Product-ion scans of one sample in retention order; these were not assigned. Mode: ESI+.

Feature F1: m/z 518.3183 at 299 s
459.2419=100; 184.0438=51; 104.0636=35; 460.2452=25; 313.2582=24; 146.9462=19; 518.3187=12; 195.0582=6; 86.0493=6

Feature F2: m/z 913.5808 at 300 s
913.5822=100; 479.3565=3; 800.4927=3; 366.2659=3; 320.1441=2; 801.4983=2; 478.3039=2; 182.0874=2; 477.3028=1; 295.1839=1; 253.1677=1; 911.5679=1; 592.4421=1; 195.0587=1; 296.1850=1; 577.3753=1; 367.2713=1; 593.4465=1

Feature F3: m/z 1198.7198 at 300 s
1198.7190=100; 1195.6907=6; 1194.6918=4; 666.4280=3; 1196.6880=3; 665.4250=2; 779.5167=2; 496.3318=2; 667.4293=2; 477.3045=1; 518.3245=1; 576.3798=1; 394.2665=1; 577.3766=1; 578.3799=1; 595.3954=1; 478.3073=1; 395.2602=1

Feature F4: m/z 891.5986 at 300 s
477.3020=100; 295.1849=71; 182.0878=58; 576.3740=43; 478.3047=25; 394.2614=23; 647.4159=17; 296.1868=12; 577.3781=12; 154.0895=11; 648.4138=9; 183.0901=8; 267.1883=8; 760.5002=6; 366.2634=5; 479.3075=5; 254.1279=4

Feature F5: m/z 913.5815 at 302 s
913.5827=100; 479.3554=3; 800.4991=3; 366.2618=2; 320.1448=2; 801.4973=2; 478.3018=1; 295.1865=1; 182.0863=1; 195.0579=1; 909.5499=1; 911.5086=1; 910.5524=1; 592.4523=1; 480.3610=1; 910.5207=1; 253.1699=1; 577.3712=1

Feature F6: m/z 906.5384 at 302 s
906.5396=100; 249.1390=11; 477.3051=9; 576.3755=8; 320.1447=7; 295.1860=7; 182.0878=5; 475.3240=5; 362.2334=4; 394.2643=3; 478.3032=3; 577.3799=3; 588.4135=3; 647.4115=3; 250.1426=3; 476.3244=2; 760.5014=2; 366.2623=2

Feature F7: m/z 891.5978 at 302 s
477.3019=100; 295.1835=80; 182.0880=66; 576.3739=46; 394.2594=29; 478.3051=24; 647.4116=23; 577.3779=19; 296.1891=14; 195.0610=13; 154.0893=12; 183.0898=11; 267.1896=9; 648.4183=9; 395.2592=8; 475.2849=8; 760.5075=6; 366.2621=6

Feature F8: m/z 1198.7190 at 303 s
1198.7191=100; 1195.6904=11; 1194.6903=10; 1196.6846=4; 666.4265=3; 665.4227=2; 577.3769=2; 576.3752=2; 779.5159=2; 594.3823=2; 496.3180=2; 595.3830=2; 295.1881=1; 667.4310=1; 394.2679=1; 780.5198=1; 892.6100=1; 477.3021=1

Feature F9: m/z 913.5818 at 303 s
913.5815=100; 366.2650=9; 479.3523=6; 320.1453=6; 253.1703=4; 592.4466=3; 480.3583=3; 911.5419=3; 195.0591=3; 477.3010=3; 910.5466=3; 800.5047=2; 801.4992=2; 295.1849=2; 365.2275=2; 433.2316=2; 155.0455=2; 182.0855=2

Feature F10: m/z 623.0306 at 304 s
623.0321=100; 540.0022=89; 477.9836=32; 558.0143=30; 475.9914=15; 393.9620=14; 541.0053=13; 413.9673=13; 415.9640=12; 455.9818=12; 331.9375=8; 195.0590=6; 351.9482=5; 353.9427=4; 291.9200=4

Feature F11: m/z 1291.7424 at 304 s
1291.7406=100; 759.4490=4; 670.4001=3; 760.4581=3; 1289.7721=2; 669.3950=2; 522.3525=2; 576.3651=2; 873.5490=2; 1289.7201=2; 195.0605=2; 872.5422=2; 871.5229=2; 588.3408=2; 758.4575=2; 698.3759=1; 589.3404=1; 583.3414=1

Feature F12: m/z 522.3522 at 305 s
184.0438=100; 104.0634=19; 522.3514=14; 185.0469=6; 124.9601=6; 86.0490=4

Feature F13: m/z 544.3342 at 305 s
485.2588=100; 104.0631=22; 146.9462=22; 486.2616=18; 339.2761=18; 544.3344=17; 487.2673=6; 86.0495=5; 340.2797=4

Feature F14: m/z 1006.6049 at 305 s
1006.6048=100; 571.3356=2; 893.5274=2; 576.3716=1; 457.2078=1; 570.3289=1; 320.1448=1; 894.5317=1; 1004.5872=1; 178.0585=1; 275.1165=1; 544.3330=1; 104.0633=1; 388.2116=1; 394.2542=1; 1003.5806=1; 325.1981=1; 741.4355=1

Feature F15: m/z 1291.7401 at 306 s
1291.7422=100; 544.3333=6; 872.5389=5; 522.3527=5; 758.4512=4; 985.6314=3; 1288.7181=3; 759.4546=3; 588.3391=3; 670.3989=3; 576.3876=3; 1289.7506=3; 104.0662=3; 678.4353=3; 195.0596=3; 523.3552=2; 570.3137=2; 583.3376=2

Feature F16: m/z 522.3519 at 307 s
184.0437=100; 104.0629=21; 522.3537=13; 124.9605=7; 185.0471=5; 86.0486=4

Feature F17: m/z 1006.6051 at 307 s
1006.6050=100; 1004.6130=4; 571.3267=3; 295.1840=3; 195.0580=3; 893.5175=3; 1004.5567=3; 576.3766=2; 433.2402=2; 377.1750=2; 544.3295=2; 894.5045=2; 1003.5793=2; 603.3587=1; 670.4057=1; 1002.6221=1; 394.2576=1; 296.1883=1

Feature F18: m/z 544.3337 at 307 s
485.2589=100; 486.2630=28; 146.9473=21; 104.0632=20; 461.1972=19; 544.3371=18; 339.2738=16; 195.0579=15; 541.3339=8; 542.2444=6; 86.0524=5; 487.2611=5; 140.0324=5; 340.2806=4

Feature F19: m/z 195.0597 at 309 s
138.0294=100; 195.0598=30; 110.0288=23; 123.0031=13; 83.0117=7; 139.0322=6

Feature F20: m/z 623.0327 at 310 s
623.0324=100; 540.0033=82; 477.9837=29; 558.0142=26; 475.9851=13; 455.9818=12; 393.9613=12; 415.9640=10; 331.9388=10; 413.9658=8; 541.0000=7; 195.0595=5; 351.9478=5; 461.2039=4; 329.9435=4; 478.9783=4; 559.0185=4; 125.9518=4

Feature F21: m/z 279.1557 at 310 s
147.0811=100; 105.0263=57; 173.0647=36; 119.0451=33; 131.0113=29; 133.0264=29; 91.0073=20; 145.0655=16; 147.0459=14; 145.0298=14; 121.0235=12; 159.0466=11; 148.0862=10; 199.0819=9; 129.0322=9; 95.0396=7; 185.0704=7; 199.1203=7

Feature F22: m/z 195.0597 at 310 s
138.0294=100; 195.0599=28; 110.0290=23; 123.0032=11; 83.0119=7; 139.0324=5

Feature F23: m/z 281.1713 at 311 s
147.0818=100; 105.0266=52; 173.0649=32; 133.0273=30; 281.1727=28; 119.0447=26; 91.0069=15; 131.0108=15; 148.0851=14; 147.0449=13; 107.0437=8; 155.0533=8; 159.0491=8; 143.0493=7; 93.0242=6; 109.0592=6; 199.0849=6; 197.0690=5

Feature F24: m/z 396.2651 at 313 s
134.0072=100; 87.9920=43; 95.9999=31; 115.9933=25; 95.0404=21; 119.0467=15; 91.0075=10; 394.3186=10; 195.0583=10; 109.0603=10; 81.0244=9; 67.0011=8; 121.0633=8; 148.9795=7; 147.0814=7; 263.2179=7; 123.0788=6; 135.0810=6

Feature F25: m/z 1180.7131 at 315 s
1180.7063=100; 195.0594=4; 394.2578=3; 182.0892=3; 576.3718=3; 1177.6664=3; 1178.6923=3; 577.3787=2; 478.3061=2; 479.3122=2; 395.2572=2; 184.0405=2; 477.3073=2; 665.4224=2; 647.4083=2; 487.2896=2; 134.9656=1; 160.9874=1

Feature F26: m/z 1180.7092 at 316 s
1180.7067=100; 478.3067=4; 195.0596=4; 576.3682=3; 577.3814=3; 477.3021=2; 648.4238=2; 1178.7228=2; 761.5093=2; 1176.6946=2; 760.4993=1; 394.2620=1; 182.0858=1; 647.4247=1; 1177.6254=1; 758.4393=1; 487.2998=1; 1125.6182=1

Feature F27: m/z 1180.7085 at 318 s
1180.7081=100; 477.2998=3; 478.3002=2; 577.3811=2; 182.0882=2; 1178.6997=2; 1109.6599=2; 761.4928=2; 578.4033=2; 295.1887=1; 195.0678=1; 1178.6509=1; 648.4299=1; 503.3350=1; 1177.6643=1; 1177.7269=1; 752.8407=1; 570.3313=1

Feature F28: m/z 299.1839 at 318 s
145.0663=100; 225.1401=57; 105.0267=41; 169.0695=39; 299.1840=36; 253.1743=34; 119.0460=32; 197.1047=31; 134.9653=25; 159.0835=24; 163.0782=20; 131.0480=18; 243.1151=17; 271.1467=16; 107.0424=15; 191.0790=14; 95.0402=14; 133.0644=14

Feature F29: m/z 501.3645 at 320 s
160.0424=100; 483.3549=11; 161.0457=11; 484.3554=5

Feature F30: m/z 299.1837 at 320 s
145.0654=100; 225.1396=86; 169.0693=59; 119.0447=35; 253.1740=33; 299.1838=29; 191.0784=28; 163.0782=27; 105.0267=25; 197.1059=24; 131.0469=21; 107.0429=19; 134.9659=16; 226.1418=15; 183.0869=14; 211.1216=14; 157.0668=13; 243.1171=12

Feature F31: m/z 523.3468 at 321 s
184.0435=100; 523.3461=22; 437.1983=8; 520.2614=7; 185.0463=5; 124.9610=5; 104.0626=5

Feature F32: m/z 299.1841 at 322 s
145.0656=100; 225.1394=84; 169.0698=54; 299.1844=44; 105.0267=41; 191.0773=40; 119.0449=36; 197.1039=29; 253.1750=26; 163.0792=25; 107.0433=23; 183.0880=18; 226.1415=18; 146.0687=14; 155.0518=14; 243.1158=13; 147.0820=12; 159.0833=11

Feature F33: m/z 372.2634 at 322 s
134.0073=100; 87.9923=31; 115.9937=22; 109.0587=16; 73.9724=16; 95.0402=13; 256.2448=9; 195.0590=9; 134.9663=6; 81.0182=5; 295.0592=4; 264.0526=4

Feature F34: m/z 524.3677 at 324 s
184.0438=100; 524.3680=22; 104.0631=21; 86.0489=7; 506.3539=6; 185.0472=6; 124.9610=4; 195.0594=4

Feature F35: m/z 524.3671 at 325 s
184.0439=100; 104.0633=20; 524.3683=17; 124.9598=6; 185.0461=6

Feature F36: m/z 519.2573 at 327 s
519.2581=100; 517.3682=77; 184.0442=11; 437.1944=4; 195.0581=3

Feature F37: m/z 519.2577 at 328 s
519.2573=100; 517.3689=83; 184.0432=10; 437.1986=5

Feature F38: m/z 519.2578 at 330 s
519.2580=100; 517.3674=23; 160.0426=8; 161.0453=3; 437.1962=3; 184.0448=3; 124.9606=2; 498.3729=2; 463.2137=2; 160.9830=2; 516.3184=1; 195.0645=1; 475.2019=1; 517.2628=1; 476.2084=1; 104.9482=1; 346.2618=1; 175.0049=1

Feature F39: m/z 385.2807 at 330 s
385.2814=100; 195.0577=10; 130.0168=9; 134.9641=8; 383.2735=5; 160.9877=5; 222.9406=4; 118.9312=4; 338.6501=4

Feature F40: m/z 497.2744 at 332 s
497.2742=100; 441.2099=32; 442.2102=10; 195.0607=7; 184.0437=4; 495.3351=3; 120.9464=3; 163.0072=3; 495.1994=2; 385.1588=2; 159.0490=2; 160.0415=2; 495.2793=2; 305.2402=2; 423.2840=2

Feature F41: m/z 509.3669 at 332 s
509.3680=100; 195.0606=69; 507.3523=33; 507.3122=12; 196.0642=11; 134.9636=10; 507.2661=9; 160.0438=8; 506.3458=8; 307.0892=8; 161.0675=5; 263.2173=5; 344.1492=5

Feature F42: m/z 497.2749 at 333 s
497.2760=100; 441.2068=22; 442.2127=11; 195.0577=5; 494.3182=3; 385.1458=3; 495.3149=2; 104.9480=2; 443.2161=2; 459.2237=2; 184.0432=2; 386.1501=2; 495.3540=1; 121.0226=1

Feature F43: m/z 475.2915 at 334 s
363.1599=100; 307.0935=92; 251.0260=91; 308.0966=20; 473.3415=19; 364.1639=16; 419.2275=7; 252.0284=6

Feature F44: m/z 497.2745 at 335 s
497.2751=100; 441.2108=29; 195.0589=13; 442.2113=8; 184.0431=7; 104.9490=6; 495.2982=5; 196.0615=4; 186.9665=4; 494.3452=3; 495.2019=3; 160.9867=3; 260.0900=3

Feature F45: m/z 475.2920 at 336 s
307.0935=100; 363.1601=83; 251.0259=82; 473.3407=48; 364.1649=25; 308.0963=21; 252.0276=13; 195.0575=11; 419.2272=9; 473.2761=6; 213.0262=5

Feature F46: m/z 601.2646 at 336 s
519.2578=100; 520.2614=25; 195.0626=10; 521.2703=6

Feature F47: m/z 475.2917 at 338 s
307.0937=100; 251.0245=72; 363.1602=62; 195.0571=44; 364.1659=17; 473.3290=17; 308.0983=13; 252.0245=8; 160.9868=7; 162.0562=6; 137.0332=6; 354.0789=5; 95.9960=5; 419.2267=5; 138.0297=5; 315.1783=5

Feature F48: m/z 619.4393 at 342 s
619.4384=100; 540.0020=99; 477.9847=43; 195.0590=41; 558.0146=32; 393.9598=24; 475.9895=17; 415.9626=17; 455.9810=16; 413.9696=14; 541.0051=9; 351.9502=9; 331.9376=8; 289.9230=7; 186.9662=6; 291.9161=6; 416.9505=5; 354.9255=4

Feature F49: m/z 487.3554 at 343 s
487.3557=100; 160.0419=12; 195.0611=3; 323.1778=3; 161.0463=2; 160.9857=1; 163.0041=1; 485.1002=1; 120.9444=1; 485.3112=1; 132.0191=1; 132.9493=1; 305.1386=1; 194.0513=1; 177.0763=1; 138.0259=1

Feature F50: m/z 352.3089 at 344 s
307.2477=100; 104.9485=60; 352.3080=51; 90.0444=50; 72.0294=42; 308.2527=27; 81.0217=23; 109.0584=21; 95.0400=19; 186.9652=12; 350.2684=11; 121.0604=10; 135.0792=8; 123.0804=7; 79.0040=6; 93.0248=6; 91.0505=5; 133.0623=5

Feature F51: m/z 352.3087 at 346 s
307.2466=100; 104.9488=45; 352.3099=41; 90.0443=27; 72.0296=24; 308.2501=24; 81.0209=17; 109.0585=14; 186.9663=11; 95.0401=10; 147.0820=8; 93.0238=7; 67.0012=6; 123.0768=6; 350.2684=5; 107.0421=5

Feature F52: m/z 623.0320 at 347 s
623.0340=100; 540.0023=84; 477.9856=33; 558.0134=23; 475.9872=19; 195.0595=19; 415.9613=14; 413.9686=13; 455.9798=12; 393.9620=11; 351.9471=10; 541.0043=10; 620.4400=8; 619.4413=6; 287.9315=6; 331.9400=5; 621.4352=5; 371.9571=5

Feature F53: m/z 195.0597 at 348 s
138.0293=100; 195.0599=26; 110.0288=23; 123.0030=12; 83.0118=7; 139.0323=6

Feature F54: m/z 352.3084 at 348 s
307.2464=100; 104.9491=50; 352.3091=37; 72.0292=32; 95.0397=23; 81.0205=22; 90.0445=22; 308.2485=22; 186.9651=11; 107.0425=8; 109.0582=7; 350.2730=7; 195.0596=6; 66.9993=4; 123.0756=4

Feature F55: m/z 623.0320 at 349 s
623.0317=100; 540.0034=83; 558.0128=30; 477.9826=21; 475.9880=18; 195.0591=15; 393.9617=14; 455.9823=13; 415.9648=12; 413.9653=9; 620.4507=7; 541.0020=7; 619.4346=7; 351.9453=5; 478.9825=5; 537.4025=5; 331.9365=5; 457.9678=4

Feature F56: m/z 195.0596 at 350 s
138.0293=100; 195.0597=31; 110.0290=24; 123.0031=14; 83.0118=7; 139.0322=6

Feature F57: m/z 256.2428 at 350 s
256.2432=100; 88.0283=12; 102.0467=8; 116.0686=5; 130.0832=3; 144.1019=2; 186.1564=2; 95.0439=2; 104.0576=2; 121.0620=2

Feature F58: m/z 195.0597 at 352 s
138.0294=100; 195.0598=27; 110.0291=25; 123.0030=14; 139.0322=6; 83.0116=6

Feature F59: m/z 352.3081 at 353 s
104.9488=100; 307.2469=49; 186.9644=32; 352.3094=25; 72.0298=20; 90.0447=19; 195.0577=12; 308.2503=11; 350.2767=11; 109.0602=7; 163.0068=5; 95.0380=5; 120.9449=5; 184.8593=5; 138.0311=5; 67.0036=5; 147.0856=4; 268.9774=4

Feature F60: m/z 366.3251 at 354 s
307.2466=100; 308.2516=21; 366.3236=13; 109.0586=7; 81.0210=5; 95.0387=4

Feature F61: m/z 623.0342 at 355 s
623.0326=100; 540.0034=95; 477.9834=35; 558.0112=35; 475.9866=20; 413.9651=19; 195.0606=16; 393.9586=14; 455.9799=14; 415.9639=12; 331.9400=12; 541.0055=12; 325.1977=11; 495.9999=6; 395.9597=5; 621.3915=5

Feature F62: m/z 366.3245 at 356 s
307.2470=100; 308.2511=28; 366.3255=17; 95.0406=10; 81.0207=7; 109.0580=5

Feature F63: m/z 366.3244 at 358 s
307.2471=100; 308.2549=20; 366.3261=16; 81.0213=12; 95.0408=8; 67.0011=6; 309.2523=5; 109.0579=4

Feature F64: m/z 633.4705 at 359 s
633.4694=100; 353.2520=22; 337.2213=19; 304.2425=7; 338.2234=7; 631.4570=6; 379.2685=5; 319.2116=5; 631.4000=5; 354.2569=4; 195.0592=3; 305.2504=3; 630.3828=2; 630.4377=1; 325.1906=1; 355.2565=1; 196.0612=1; 320.2108=1

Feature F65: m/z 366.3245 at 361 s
307.2467=100; 308.2492=20; 366.3273=12; 95.0396=11; 81.0206=8; 120.9474=5; 109.0573=4

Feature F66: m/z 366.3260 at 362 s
307.2480=100; 308.2498=29; 366.3251=14; 81.0206=9; 195.0589=8; 120.9480=8; 109.0587=5; 135.0801=5; 309.2512=4

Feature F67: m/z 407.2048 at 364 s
325.1982=100; 326.1978=17; 160.9868=13; 104.9498=11; 184.8606=9; 186.9667=5; 123.9990=5; 337.0997=5; 405.1750=4; 405.2410=4; 405.3380=4; 128.9129=4

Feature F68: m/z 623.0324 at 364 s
623.0313=100; 540.0018=85; 477.9860=48; 325.1959=34; 558.0150=21; 475.9853=18; 393.9604=14; 195.0593=12; 455.9777=12; 415.9622=11; 541.0116=11; 457.9741=10; 413.9702=10; 350.1638=8; 351.9444=7; 331.9396=6; 326.1995=6; 395.9574=5

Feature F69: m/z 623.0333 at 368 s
623.0317=100; 540.0024=72; 558.0137=33; 477.9838=33; 475.9898=14; 415.9637=13; 541.0029=12; 455.9798=11; 393.9629=9; 331.9385=7; 195.0583=7; 413.9679=7; 395.9559=6; 184.8574=6; 621.4045=5; 289.9250=5; 621.4594=4; 559.0175=4

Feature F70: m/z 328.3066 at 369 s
283.2448=100; 284.2479=20; 72.0290=13; 90.0447=12; 328.3068=12; 184.8591=6

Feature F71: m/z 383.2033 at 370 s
301.1927=100; 195.0569=21; 184.8581=17; 302.1968=15; 196.0612=12; 134.9634=12; 188.0444=7; 138.0282=6; 104.9473=6; 381.2681=6; 95.9994=5; 185.8616=5; 381.2156=5; 131.0472=5

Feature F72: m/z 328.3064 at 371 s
283.2450=100; 284.2501=17; 90.0448=15; 328.3073=14; 72.0293=14

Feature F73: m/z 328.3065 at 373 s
283.2445=100; 284.2496=22; 72.0297=18; 90.0444=11; 328.3063=9; 184.8587=4

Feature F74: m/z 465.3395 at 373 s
465.3426=100; 301.1945=46; 385.2249=31; 160.0417=24; 184.8593=20; 195.0569=17; 134.9648=17; 104.9478=11; 450.3291=10; 242.8238=8; 462.3499=8; 463.3128=8; 160.9891=7; 327.2147=6; 463.2501=5

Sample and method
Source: Pseudomonas fluorescens
Instrument: impact HD
Preparation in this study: Extraction with 50% methanol-water; UPLC with Kinetex 1.7 um C18 column (50x2.1 mm); Bruker Maxis Impact Q-TOF, ESI positive mode, MS/MS.
Run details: time: day 1; extract: 50% methanol in water; material: ground coffee culture extract
Data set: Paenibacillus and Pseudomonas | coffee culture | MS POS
